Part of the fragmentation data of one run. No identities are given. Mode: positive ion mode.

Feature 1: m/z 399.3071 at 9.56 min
[399.3103, 999]
[172.0960, 210]
[397.2931, 184]
[167.0790, 117]
[87.0466, 104]
[329.1397, 97]
[234.1443, 94]
[342.2296, 92]
[157.1361, 87]
[216.1312, 85]
[359.2128, 80]
[383.2371, 79]
[353.2058, 77]
[359.2994, 77]
[381.3130, 77]
[254.0968, 74]
[255.1023, 72]
[190.1068, 69]
[396.9833, 69]
[202.1607, 67]
[161.1310, 66]
[236.0921, 66]
[184.8805, 64]
[261.9200, 62]
[343.2196, 57]
[299.0492, 54]
[90.9776, 53]
[341.3586, 53]
[225.0775, 46]
[352.8024, 43]
[219.1343, 21]
[286.8886, 10]

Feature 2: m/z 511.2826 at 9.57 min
[142.9392, 999]
[508.5847, 538]
[509.5872, 515]
[511.2848, 147]
[509.2718, 146]
[270.2418, 128]
[144.9375, 109]
[509.3716, 109]
[268.1157, 96]
[259.0996, 83]
[183.9680, 80]
[504.8188, 75]
[91.9739, 74]
[359.0697, 70]
[472.3369, 70]
[271.2614, 69]
[394.8197, 69]
[258.1118, 67]
[278.2903, 64]
[282.1375, 64]
[373.2332, 63]
[325.2310, 62]
[370.9957, 62]
[151.0876, 59]
[273.2361, 59]
[469.3949, 59]
[469.3408, 58]
[303.0332, 57]
[265.1394, 55]
[281.1383, 55]
[370.3527, 55]
[266.2101, 54]
[270.3094, 54]
[226.9587, 53]
[327.2344, 53]
[442.0921, 52]

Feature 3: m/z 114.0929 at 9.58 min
[114.0919, 999]
[93.0025, 97]
[101.0109, 97]
[112.0756, 87]

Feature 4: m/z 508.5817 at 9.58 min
[508.5836, 999]
[142.9395, 420]
[239.2397, 86]
[265.1408, 68]
[82.9940, 64]
[172.0395, 57]
[286.1921, 57]
[281.1430, 51]
[254.2902, 48]
[225.0387, 46]
[467.1493, 46]
[264.2681, 44]
[506.6786, 44]
[270.3187, 43]
[298.3528, 43]
[244.9403, 43]
[268.2282, 43]
[160.9460, 42]
[419.2954, 42]
[506.5623, 42]
[162.9937, 39]
[267.1158, 39]
[277.1407, 39]
[374.2576, 39]
[186.8971, 38]
[216.9169, 38]
[271.3007, 37]
[287.2019, 37]
[218.1966, 36]
[505.3326, 36]
[351.3068, 35]
[487.3692, 35]
[279.1233, 34]
[369.1638, 34]
[469.3843, 34]
[222.9946, 32]

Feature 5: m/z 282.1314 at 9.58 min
[282.1329, 999]
[200.1263, 870]
[186.1143, 790]
[265.1214, 628]
[187.1215, 564]
[215.1387, 564]
[101.0580, 475]
[266.2490, 459]
[211.1394, 435]
[213.1344, 427]
[156.0838, 419]
[240.9678, 403]
[193.1395, 395]
[265.1473, 371]
[191.1884, 363]
[166.0817, 355]
[182.0988, 339]
[229.1129, 322]
[225.0984, 274]
[153.1299, 218]
[236.9941, 193]
[102.0907, 185]
[102.0767, 129]
[267.1191, 113]

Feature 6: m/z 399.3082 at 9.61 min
[399.3088, 999]
[397.3259, 154]
[397.1595, 148]
[172.0942, 145]
[195.0754, 145]
[302.1547, 131]
[117.0716, 124]
[333.1734, 118]
[222.1107, 114]
[336.8849, 114]
[311.2061, 110]
[367.2220, 110]
[184.8940, 108]
[254.0985, 101]
[240.9029, 99]
[357.1321, 99]
[264.1188, 97]
[173.0684, 93]
[220.1183, 93]
[397.2803, 91]
[167.0438, 88]
[216.9181, 88]
[302.2929, 86]
[333.2060, 86]
[381.3790, 86]
[162.9987, 84]
[126.0970, 82]
[341.0831, 80]
[397.3715, 78]
[397.4032, 78]
[192.1406, 76]
[194.0882, 76]
[222.1878, 76]
[158.1170, 74]
[357.0495, 68]
[217.0616, 65]

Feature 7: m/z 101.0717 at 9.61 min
[101.0712, 999]
[85.0275, 337]
[84.0441, 272]

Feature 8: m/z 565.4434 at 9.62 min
[565.4451, 999]
[562.5975, 160]
[174.9959, 152]
[314.3436, 139]
[321.1767, 132]
[132.1095, 130]
[562.4648, 128]
[239.1503, 121]
[247.8328, 121]
[215.1444, 117]
[348.1927, 117]
[172.1020, 114]
[562.3510, 112]
[313.3243, 110]
[327.2236, 110]
[252.0884, 106]
[226.9632, 103]
[285.1671, 103]
[295.2145, 101]
[329.2514, 101]
[286.1414, 99]
[467.3122, 99]
[164.9198, 97]
[410.8546, 97]
[247.0978, 93]
[286.9996, 93]
[369.3469, 93]
[505.3904, 92]
[282.2739, 90]
[287.1916, 90]
[349.1487, 90]
[296.9009, 86]
[310.3054, 84]
[529.0756, 84]
[272.1656, 82]
[302.6697, 82]

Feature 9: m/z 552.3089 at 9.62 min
[550.6309, 999]
[142.9389, 664]
[511.2831, 351]
[298.3465, 203]
[233.9100, 101]
[512.2817, 99]
[299.3482, 95]
[552.3073, 95]
[485.3556, 93]
[226.9603, 87]
[529.2916, 87]
[296.2607, 78]
[320.1242, 77]
[105.0953, 73]
[236.9114, 73]
[271.1663, 73]
[313.2223, 72]
[470.1486, 72]
[527.9924, 72]
[296.3359, 71]
[333.2313, 71]
[327.9828, 68]
[417.8106, 67]
[513.2725, 67]
[549.9041, 67]
[355.1924, 66]
[230.1400, 64]
[549.4147, 64]
[144.9354, 62]
[305.1824, 61]
[311.2921, 61]
[90.9794, 60]
[125.0588, 60]
[270.1524, 60]
[530.3338, 60]
[539.2895, 60]

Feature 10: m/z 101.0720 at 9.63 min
[101.0717, 999]
[100.5120, 376]
[101.2439, 205]
[100.9829, 121]
[101.2748, 84]

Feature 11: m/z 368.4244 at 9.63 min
[368.4262, 999]
[172.0965, 184]
[125.0699, 122]
[242.1510, 116]
[201.1584, 102]
[349.1895, 102]
[231.0758, 94]
[237.1746, 92]
[350.3384, 92]
[141.0955, 90]
[184.8831, 90]
[309.2207, 90]
[180.0869, 89]
[254.0962, 87]
[313.1801, 87]
[161.0174, 85]
[256.1320, 85]
[156.9766, 83]
[327.2380, 82]
[147.1114, 80]
[196.1068, 78]
[366.1384, 78]
[226.9483, 76]
[113.0754, 71]
[135.0042, 71]
[189.0311, 68]
[350.2007, 64]
[140.1055, 61]
[226.0627, 57]
[301.2034, 56]
[138.1055, 52]
[199.0914, 52]
[364.2109, 52]

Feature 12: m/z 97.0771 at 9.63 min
[97.0770, 999]
[82.6954, 136]

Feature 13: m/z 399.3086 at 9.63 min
[399.3063, 999]
[172.1017, 189]
[130.0882, 182]
[352.1678, 162]
[255.1058, 160]
[329.0458, 160]
[397.3436, 148]
[90.9756, 137]
[179.8362, 135]
[167.0412, 128]
[269.1698, 128]
[317.1292, 128]
[374.1497, 128]
[167.0797, 125]
[241.1250, 125]
[191.1195, 116]
[233.9130, 114]
[178.9841, 112]
[254.0903, 110]
[258.1915, 105]
[133.0709, 100]
[190.8997, 100]
[314.9522, 100]
[360.1627, 98]
[374.1958, 98]
[316.3014, 96]
[263.1314, 94]
[194.0798, 89]
[350.1970, 84]
[354.1777, 80]
[380.3043, 75]
[253.1754, 71]
[254.0555, 64]
[157.1336, 52]
[351.2841, 43]
[394.4758, 43]

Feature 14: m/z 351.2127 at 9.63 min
[351.2135, 999]
[349.1927, 456]
[335.2833, 282]
[282.1261, 212]
[224.0853, 209]
[292.1586, 205]
[214.1425, 202]
[264.1736, 202]
[333.1442, 202]
[321.3205, 191]
[268.1206, 188]
[223.0776, 178]
[230.1400, 174]
[217.0820, 171]
[138.0915, 167]
[303.1887, 157]
[333.3056, 157]
[284.9657, 153]
[315.1886, 150]
[283.0560, 146]
[283.1530, 143]
[332.1653, 139]
[333.1987, 139]
[265.1568, 129]
[90.9756, 125]
[300.1364, 122]
[226.9543, 115]
[284.8080, 115]
[315.1604, 115]
[236.9328, 111]
[327.2632, 111]
[296.1546, 87]
[336.1809, 80]
[193.0896, 66]
[201.0484, 66]

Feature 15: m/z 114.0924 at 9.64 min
[114.0926, 999]
[96.0835, 120]
[84.0806, 107]

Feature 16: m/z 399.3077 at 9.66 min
[399.3067, 999]
[369.4120, 133]
[254.1024, 126]
[339.2608, 122]
[157.0265, 113]
[87.0466, 110]
[173.0951, 104]
[167.0951, 102]
[172.1073, 101]
[178.1129, 99]
[231.2209, 95]
[285.2611, 93]
[383.2603, 86]
[238.1001, 84]
[397.4586, 83]
[159.0207, 77]
[337.1841, 72]
[397.2882, 70]
[168.1092, 68]
[243.9362, 68]
[330.9744, 68]
[279.1564, 63]
[357.1547, 63]
[397.1971, 52]
[233.0109, 47]
[371.7502, 40]
[186.1097, 29]
[340.1402, 29]
[392.0199, 27]
[397.2447, 27]
[279.3092, 20]
[340.2208, 16]

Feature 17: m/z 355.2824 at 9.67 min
[355.2848, 999]
[171.0890, 120]
[226.9555, 111]
[322.1693, 111]
[268.2070, 104]
[353.1903, 103]
[213.0182, 99]
[130.1132, 96]
[353.1572, 91]
[193.1145, 89]
[186.1124, 87]
[353.3498, 87]
[224.1092, 86]
[206.1229, 84]
[162.9936, 82]
[124.0870, 79]
[129.0970, 79]
[172.0999, 79]
[286.1281, 79]
[106.0656, 75]
[218.9181, 74]
[311.2096, 72]
[339.2132, 67]
[299.0217, 65]
[82.9451, 63]
[221.2271, 62]
[353.3066, 62]
[336.1810, 53]
[337.2937, 24]

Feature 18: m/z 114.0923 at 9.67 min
[114.0925, 999]
[96.0816, 88]

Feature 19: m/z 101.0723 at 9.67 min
[101.0719, 999]
[100.0800, 99]

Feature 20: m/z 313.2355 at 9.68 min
[313.2345, 999]
[107.9700, 353]
[254.0951, 306]
[254.1141, 265]
[135.0066, 228]
[127.0789, 221]
[201.1697, 221]
[162.9910, 197]
[177.0487, 197]
[295.1258, 184]
[170.0686, 180]
[311.3113, 180]
[271.1238, 177]
[271.1794, 173]
[243.9362, 163]
[273.1637, 160]
[247.0885, 156]
[252.1232, 153]
[297.1305, 150]
[254.1053, 143]
[253.1628, 136]
[198.1165, 133]
[295.1907, 133]
[267.1190, 129]
[246.1145, 119]
[310.6768, 119]
[273.1374, 112]
[200.8625, 109]
[268.2964, 82]
[290.1099, 78]

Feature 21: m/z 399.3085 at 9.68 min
[399.3067, 999]
[254.1045, 165]
[172.1024, 102]
[90.9757, 100]
[233.9070, 98]
[131.0901, 97]
[270.0442, 88]
[315.1781, 87]
[160.1105, 85]
[184.8940, 85]
[167.0782, 82]
[343.2233, 82]
[232.9412, 80]
[264.1091, 80]
[169.1185, 77]
[211.8997, 77]
[397.3230, 77]
[329.2426, 75]
[354.9565, 74]
[357.2073, 74]
[121.1045, 70]
[226.9483, 69]
[251.0637, 62]
[293.1279, 61]
[379.3087, 59]
[194.0799, 57]
[358.0945, 57]
[374.2113, 57]
[352.1082, 56]
[365.2323, 54]
[383.1747, 51]
[331.9371, 49]
[396.2389, 34]

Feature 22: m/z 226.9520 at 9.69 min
[158.9627, 999]
[90.9784, 719]
[158.0845, 335]
[187.1281, 284]
[212.0907, 270]
[211.1682, 266]
[109.0987, 225]
[184.9873, 211]
[123.0814, 206]
[193.1632, 192]
[91.9777, 170]
[185.0129, 64]
[107.0897, 55]

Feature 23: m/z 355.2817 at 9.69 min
[355.2845, 999]
[353.3547, 165]
[158.0820, 129]
[213.0994, 106]
[155.0324, 103]
[172.1020, 102]
[295.1599, 102]
[124.0870, 100]
[211.1971, 100]
[294.1430, 95]
[83.0828, 90]
[211.0093, 90]
[125.0833, 88]
[217.0469, 80]
[281.1262, 80]
[352.1492, 80]
[353.2581, 80]
[255.0578, 79]
[266.1386, 79]
[186.0853, 77]
[312.1292, 75]
[254.0967, 74]
[271.1696, 72]
[232.1227, 69]
[292.9135, 69]
[353.2095, 69]
[240.0890, 67]
[269.1209, 67]
[299.1145, 67]
[337.2827, 64]
[284.9557, 62]
[323.1870, 61]
[272.1493, 52]
[340.2282, 51]
[82.9451, 49]
[157.1785, 49]

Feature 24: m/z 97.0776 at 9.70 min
[97.0762, 999]
[97.1543, 200]
[97.5368, 117]

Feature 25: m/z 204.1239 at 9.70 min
[204.1212, 999]
[101.0599, 339]
[87.0484, 245]
[122.0646, 233]
[148.0775, 233]
[145.1050, 229]
[130.0883, 220]
[180.9845, 220]
[144.1057, 207]
[162.9086, 195]
[164.1148, 169]
[119.9739, 165]
[179.0959, 165]
[189.0858, 165]
[144.9589, 89]

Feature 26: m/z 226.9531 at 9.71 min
[158.9636, 999]
[90.9780, 601]
[110.0664, 377]
[143.9626, 311]
[186.1016, 301]
[184.9886, 296]
[168.0525, 285]
[191.1773, 250]
[176.9712, 240]
[80.9476, 235]
[196.1153, 214]
[144.1010, 199]
[146.0741, 199]
[198.0982, 194]
[148.9691, 189]
[121.1045, 178]
[160.8686, 133]
[163.9569, 76]

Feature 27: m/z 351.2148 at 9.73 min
[351.2137, 999]
[349.2038, 652]
[226.9535, 401]
[333.2942, 401]
[319.6764, 309]
[133.0870, 255]
[165.1249, 242]
[271.1631, 230]
[217.0750, 226]
[285.1034, 226]
[174.1082, 217]
[189.1186, 209]
[236.9237, 209]
[138.1382, 205]
[113.1304, 201]
[280.9962, 201]
[283.8293, 196]
[140.0703, 192]
[151.0994, 192]
[156.0564, 192]
[211.0931, 176]
[335.2777, 176]
[205.1281, 167]
[216.9229, 159]
[334.3029, 159]
[348.9891, 159]
[171.1125, 150]
[333.2387, 142]
[284.1509, 138]
[196.1236, 117]
[347.8870, 113]
[217.0968, 71]
[252.0822, 67]
[309.3292, 50]

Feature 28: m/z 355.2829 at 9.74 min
[355.2847, 999]
[205.1025, 145]
[184.0759, 140]
[305.2243, 138]
[336.2833, 134]
[226.9484, 121]
[289.1458, 117]
[87.0485, 109]
[216.9222, 107]
[325.3135, 107]
[165.1019, 103]
[311.1730, 103]
[162.0534, 101]
[286.9662, 101]
[202.1579, 100]
[283.1198, 100]
[353.3496, 100]
[338.3828, 98]
[305.1757, 96]
[184.8903, 92]
[162.9937, 88]
[199.0018, 88]
[272.1495, 86]
[302.1686, 82]
[312.1679, 78]
[250.9630, 77]
[307.9987, 77]
[219.0638, 75]
[253.1123, 75]
[339.2573, 73]
[353.1835, 59]
[311.2238, 57]
[336.0719, 48]

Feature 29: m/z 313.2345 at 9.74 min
[313.2338, 999]
[254.0947, 310]
[155.1241, 200]
[121.0673, 191]
[268.3011, 191]
[270.2866, 191]
[311.2028, 184]
[255.1342, 181]
[267.1646, 169]
[239.1475, 166]
[147.0536, 154]
[167.1826, 148]
[158.0946, 138]
[107.9679, 135]
[184.9887, 126]
[258.2012, 126]
[226.9784, 123]
[272.2675, 123]
[242.0770, 120]
[311.1324, 120]
[252.1012, 117]
[255.9795, 114]
[267.1906, 111]
[210.0921, 98]
[235.1737, 89]
[277.2267, 89]
[201.0542, 83]
[274.9574, 61]
[257.2629, 34]

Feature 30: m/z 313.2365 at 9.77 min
[313.2369, 999]
[172.0943, 244]
[244.0637, 230]
[108.9659, 180]
[148.1236, 180]
[226.9604, 174]
[255.1024, 169]
[267.1223, 166]
[233.1416, 160]
[268.1664, 160]
[190.8944, 152]
[295.2284, 149]
[174.1030, 147]
[268.2966, 136]
[157.0639, 133]
[162.9987, 130]
[201.0345, 122]
[161.0957, 116]
[189.1050, 111]
[271.2156, 111]
[227.9558, 108]
[273.1769, 108]
[151.0778, 105]
[261.1935, 105]
[258.1437, 100]
[217.0148, 97]
[209.1912, 94]
[311.1607, 94]
[242.1450, 91]
[109.0759, 86]
[267.1548, 86]
[298.1733, 64]
[254.0969, 61]
[264.1157, 61]

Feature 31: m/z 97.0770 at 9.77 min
[97.0777, 999]
[97.0408, 242]

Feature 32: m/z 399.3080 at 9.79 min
[399.3094, 999]
[329.2443, 212]
[332.0024, 158]
[397.1576, 158]
[164.9563, 135]
[300.1503, 135]
[335.2231, 133]
[359.1600, 131]
[255.0992, 127]
[397.4581, 127]
[341.0391, 118]
[205.0854, 114]
[380.3122, 114]
[203.9936, 112]
[240.1322, 112]
[281.1196, 112]
[294.1124, 110]
[333.1698, 108]
[333.2061, 108]
[337.2207, 108]
[139.0955, 106]
[172.0989, 100]
[263.1279, 98]
[308.1870, 98]
[284.2615, 93]
[283.0361, 91]
[239.0521, 89]
[393.0440, 89]
[332.1944, 87]
[397.3557, 87]
[349.2046, 83]
[374.2036, 83]
[261.1420, 81]
[167.0823, 75]
[194.0301, 75]
[344.2664, 75]

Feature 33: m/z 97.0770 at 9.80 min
[97.0779, 999]
[97.0407, 298]

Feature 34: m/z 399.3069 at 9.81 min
[399.3094, 999]
[185.8902, 182]
[221.1254, 176]
[275.0980, 176]
[299.1628, 168]
[204.0789, 163]
[363.1725, 163]
[175.1302, 160]
[254.1027, 157]
[355.2020, 157]
[175.0750, 155]
[187.1092, 155]
[397.4672, 149]
[173.1025, 147]
[230.1251, 138]
[184.8833, 136]
[346.2206, 136]
[247.2075, 133]
[206.9030, 130]
[339.0487, 130]
[379.3147, 130]
[397.2201, 130]
[193.0011, 128]
[356.1825, 125]
[230.9824, 122]
[316.1567, 122]
[163.0242, 119]
[359.1188, 119]
[362.2411, 119]
[243.0678, 117]
[329.2445, 117]
[162.9937, 111]
[382.1056, 111]
[168.0397, 106]
[277.1375, 106]
[397.4272, 103]

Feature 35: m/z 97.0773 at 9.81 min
[97.0762, 999]
[96.0465, 116]

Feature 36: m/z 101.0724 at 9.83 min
[101.0733, 999]
[101.1123, 526]
[100.0550, 307]

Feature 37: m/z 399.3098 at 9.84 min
[399.3085, 999]
[172.0979, 238]
[397.2954, 171]
[190.9961, 161]
[397.3481, 138]
[124.0915, 131]
[279.0936, 117]
[163.0014, 115]
[188.9876, 113]
[254.1012, 110]
[168.0836, 108]
[355.9801, 108]
[246.9607, 106]
[158.1046, 102]
[227.1313, 98]
[284.0171, 98]
[157.1064, 96]
[380.3073, 96]
[272.9832, 94]
[138.0986, 85]
[332.1874, 85]
[317.1757, 83]
[265.1280, 79]
[329.0426, 79]
[329.2302, 79]
[172.1413, 77]
[190.1563, 75]
[200.9726, 73]
[357.1400, 71]
[358.1363, 71]
[87.0430, 65]
[177.1116, 65]
[351.1877, 63]
[379.3212, 60]

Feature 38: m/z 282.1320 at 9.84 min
[200.1294, 999]
[186.1136, 682]
[182.1016, 652]
[282.1348, 620]
[99.0822, 478]
[98.0717, 434]
[224.1004, 428]
[88.0810, 416]
[202.0958, 341]
[238.1320, 329]
[80.9495, 304]
[240.1293, 304]
[241.1068, 298]
[175.1250, 292]
[201.1361, 292]
[208.1030, 279]
[123.0904, 273]
[225.1403, 261]
[243.0865, 261]
[225.0985, 242]
[221.1284, 236]
[265.2510, 223]
[211.1337, 199]
[238.1648, 186]
[195.1700, 180]
[198.0243, 174]

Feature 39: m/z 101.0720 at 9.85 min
[101.0722, 999]
[85.6445, 50]

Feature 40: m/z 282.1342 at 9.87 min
[186.1138, 999]
[171.1437, 284]
[160.0854, 271]
[215.0629, 263]
[82.9451, 238]
[158.1595, 226]
[282.1306, 226]
[241.1498, 222]
[109.1029, 214]
[154.0612, 214]
[121.0017, 206]
[217.0821, 206]
[266.2457, 206]
[174.0741, 201]
[280.2103, 197]
[267.1429, 189]
[265.1472, 177]
[239.1197, 160]
[216.9181, 156]
[238.1247, 152]
[229.1068, 136]
[111.0802, 119]
[200.1307, 107]
[243.1266, 58]
[183.1115, 49]

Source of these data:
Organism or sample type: Homo sapiens
Instrument: maXis
Study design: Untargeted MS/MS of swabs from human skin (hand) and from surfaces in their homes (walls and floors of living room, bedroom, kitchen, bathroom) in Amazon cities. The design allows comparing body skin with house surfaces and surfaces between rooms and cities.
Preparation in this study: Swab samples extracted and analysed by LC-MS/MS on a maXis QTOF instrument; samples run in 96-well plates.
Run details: material: skin of right hand
Project: Amazon skin and environmental samples
Accession: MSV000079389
